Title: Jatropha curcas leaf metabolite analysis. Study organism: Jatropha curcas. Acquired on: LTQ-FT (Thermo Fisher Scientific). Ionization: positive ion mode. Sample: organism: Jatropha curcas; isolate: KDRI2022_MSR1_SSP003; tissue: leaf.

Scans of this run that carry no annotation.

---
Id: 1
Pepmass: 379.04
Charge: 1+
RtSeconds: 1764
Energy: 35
ions:
  310.00: 30
  310.99: 100

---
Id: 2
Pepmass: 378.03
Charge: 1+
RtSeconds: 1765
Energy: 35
ions:
  309.97: 100

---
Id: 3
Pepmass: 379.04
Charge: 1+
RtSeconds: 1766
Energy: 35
ions:
  309.99: 31
  310.97: 100

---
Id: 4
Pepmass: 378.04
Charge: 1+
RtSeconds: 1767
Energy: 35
ions:
  309.98: 100

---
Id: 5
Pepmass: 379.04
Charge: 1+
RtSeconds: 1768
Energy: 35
ions:
  309.99: 30
  310.98: 100

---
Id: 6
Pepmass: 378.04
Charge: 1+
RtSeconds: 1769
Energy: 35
ions:
  309.96: 100

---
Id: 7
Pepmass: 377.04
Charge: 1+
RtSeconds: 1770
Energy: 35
ions:
  308.11: 37
  309.03: 100

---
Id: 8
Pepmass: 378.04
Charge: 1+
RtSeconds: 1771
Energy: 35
ions:
  309.94: 100

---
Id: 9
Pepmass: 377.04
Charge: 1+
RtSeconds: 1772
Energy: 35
ions:
  308.00: 31
  309.01: 100

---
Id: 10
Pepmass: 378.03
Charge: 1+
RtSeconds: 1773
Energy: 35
ions:
  309.95: 100

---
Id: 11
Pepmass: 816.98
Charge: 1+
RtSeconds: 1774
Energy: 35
ions:
  242.17: 7
  244.03: 5
  342.12: 2
  343.97: 8
  344.89: 2
  345.96: 19
  347.24: 2
  348.07: 7
  437.98: 29
  439.24: 14
  439.96: 100
  440.98: 15
  442.06: 52
  455.42: 4
  456.89: 5
  457.67: 12
  458.60: 3
  459.50: 8
  532.05: 4
  533.88: 16
  534.93: 2
  535.97: 6
  617.08: 2
  619.13: 6
  621.06: 4
  722.84: 3
  742.65: 4

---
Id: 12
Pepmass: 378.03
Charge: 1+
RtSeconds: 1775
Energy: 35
ions:
  309.97: 100

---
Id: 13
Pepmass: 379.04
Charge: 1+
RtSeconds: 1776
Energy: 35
ions:
  310.01: 31
  311.00: 100

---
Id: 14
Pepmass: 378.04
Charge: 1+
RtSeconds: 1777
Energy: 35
ions:
  309.98: 100

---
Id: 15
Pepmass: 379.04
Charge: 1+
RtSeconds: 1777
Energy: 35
ions:
  309.99: 32
  310.96: 100

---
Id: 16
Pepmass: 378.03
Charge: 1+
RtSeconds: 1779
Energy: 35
ions:
  309.98: 100

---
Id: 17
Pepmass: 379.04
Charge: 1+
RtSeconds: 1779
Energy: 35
ions:
  309.99: 31
  310.96: 100

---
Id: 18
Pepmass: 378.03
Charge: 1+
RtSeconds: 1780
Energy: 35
ions:
  310.00: 100

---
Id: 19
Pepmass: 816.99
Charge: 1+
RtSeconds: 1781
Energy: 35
ions:
  242.05: 7
  244.13: 5
  260.09: 2
  341.89: 2
  343.97: 9
  345.05: 3
  345.96: 20
  346.98: 2
  348.04: 9
  438.00: 31
  439.14: 12
  440.02: 100
  441.02: 16
  442.00: 55
  455.18: 3
  455.82: 3
  457.06: 9
  457.79: 9
  458.89: 4
  459.72: 7
  532.00: 4
  533.28: 2
  534.02: 16
  534.94: 4
  535.94: 9
  617.14: 2
  619.14: 6
  621.19: 4
  686.09: 3
  722.92: 3
  742.53: 4

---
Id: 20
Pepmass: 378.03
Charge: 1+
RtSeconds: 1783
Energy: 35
ions:
  309.97: 100

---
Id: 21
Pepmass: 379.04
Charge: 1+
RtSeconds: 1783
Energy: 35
ions:
  309.99: 30
  310.97: 100

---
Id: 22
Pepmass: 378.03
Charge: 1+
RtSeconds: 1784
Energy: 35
ions:
  309.97: 100

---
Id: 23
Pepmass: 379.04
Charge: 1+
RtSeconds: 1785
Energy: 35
ions:
  309.99: 32
  310.97: 100

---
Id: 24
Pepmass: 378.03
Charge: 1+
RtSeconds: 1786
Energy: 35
ions:
  309.99: 100

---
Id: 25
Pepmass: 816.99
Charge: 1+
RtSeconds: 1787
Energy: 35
ions:
  242.09: 7
  244.08: 5
  343.97: 10
  345.96: 22
  348.04: 7
  437.96: 27
  439.14: 13
  439.97: 100
  440.95: 15
  441.99: 52
  455.61: 4
  457.47: 18
  458.71: 4
  459.70: 6
  531.97: 4
  533.33: 3
  534.00: 13
  534.95: 3
  536.04: 6
  619.11: 7
  621.21: 4
  686.19: 2
  722.89: 2
  743.39: 3

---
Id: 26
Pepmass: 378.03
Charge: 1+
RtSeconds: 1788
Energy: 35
ions:
  309.98: 100

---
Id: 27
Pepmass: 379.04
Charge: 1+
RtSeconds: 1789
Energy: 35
ions:
  309.99: 30
  310.99: 100

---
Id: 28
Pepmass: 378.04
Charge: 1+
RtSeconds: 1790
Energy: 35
ions:
  309.93: 100

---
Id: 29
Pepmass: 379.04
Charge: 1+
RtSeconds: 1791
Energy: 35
ions:
  310.00: 31
  310.97: 100

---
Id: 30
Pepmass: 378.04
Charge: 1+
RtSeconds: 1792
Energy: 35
ions:
  309.96: 100

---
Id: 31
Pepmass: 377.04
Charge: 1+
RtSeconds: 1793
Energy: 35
ions:
  308.00: 31
  309.00: 100

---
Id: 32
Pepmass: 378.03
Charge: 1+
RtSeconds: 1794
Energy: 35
ions:
  309.93: 100

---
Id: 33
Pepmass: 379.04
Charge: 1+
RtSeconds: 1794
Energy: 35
ions:
  309.99: 29
  310.98: 100

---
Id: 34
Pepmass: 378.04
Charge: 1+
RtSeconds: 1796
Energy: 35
ions:
  309.97: 100

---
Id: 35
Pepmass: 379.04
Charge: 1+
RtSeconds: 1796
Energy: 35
ions:
  310.01: 32
  311.00: 100

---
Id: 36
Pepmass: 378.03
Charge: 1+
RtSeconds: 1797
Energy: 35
ions:
  309.99: 100

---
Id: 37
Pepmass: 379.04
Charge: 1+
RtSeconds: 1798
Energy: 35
ions:
  309.98: 30
  310.98: 100

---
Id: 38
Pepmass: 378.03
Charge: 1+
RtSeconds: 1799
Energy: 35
ions:
  309.99: 100

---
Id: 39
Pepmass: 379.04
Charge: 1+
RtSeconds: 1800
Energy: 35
ions:
  310.01: 32
  310.99: 100

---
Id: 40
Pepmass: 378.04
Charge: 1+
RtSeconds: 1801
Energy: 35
ions:
  309.98: 100
